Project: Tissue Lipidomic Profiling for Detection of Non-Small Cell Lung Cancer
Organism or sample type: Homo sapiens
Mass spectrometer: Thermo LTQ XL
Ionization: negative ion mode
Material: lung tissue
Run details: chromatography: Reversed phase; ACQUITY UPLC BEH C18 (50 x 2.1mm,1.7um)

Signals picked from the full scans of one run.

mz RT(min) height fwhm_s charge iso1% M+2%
131.0701 2.85 4.7e4 23 - - -
187.0140 2.85 4.5e4 9 - - -
591.3908 2.87 3.6e5 10 1 39 -
135.0551 2.87 1.0e5 60 - - -
931.5194 2.87 5.4e4 24 - - -
327.2907 2.87 5.3e4 8 - - -
178.0249 2.89 4.4e4 14 - - -
902.5776 2.92 2.2e5 43 1 57 -
785.5068 2.92 6.0e4 25 - - -
431.2474 2.94 6.3e4 13 - - -
120.0271 2.94 4.9e4 22 - - -
112.9978 2.94 4.5e4 10 - - -
816.5040 2.96 9.9e4 22 1 48 -
559.2168 2.96 6.4e4 13 - - -
259.0450 2.96 6.0e4 20 - - -
158.9775 2.96 5.9e4 40 - - -
470.0247 2.96 4.3e4 19 - - -
154.0135 2.98 4.7e4 14 - - -
256.9549 2.98 4.6e4 24 - - -
305.0505 2.98 4.5e4 13 - - -
117.0193 3.00 8.7e4 17 - - -
219.0410 3.00 6.9e4 25 - - -
180.0302 3.00 5.8e4 24 - - -
150.0662 3.00 4.4e4 16 - - -
313.2385 3.00 4.3e4 15 - - -
120.0554 3.02 1.7e5 48 - - -
104.0240 3.02 1.3e5 50 - - -
769.5138 3.02 5.1e4 15 - - -
915.5250 3.04 1.0e5 31 - - -
196.9098 3.04 8.7e4 47 - - -
144.0654 3.04 4.9e4 39 - - -
295.2278 3.04 4.2e4 21 - - -
116.0240 3.06 4.7e5 464 1 11 -
158.0713 3.06 7.5e4 47 - - -
250.0443 3.06 6.9e4 37 - - -
866.5551 3.06 6.1e4 9 - - -
221.0242 3.06 6.0e4 38 - - -
872.5669 3.06 4.7e4 8 - - -
144.0555 3.08 2.8e5 173 - - -
154.9726 3.08 7.7e4 9 - - -
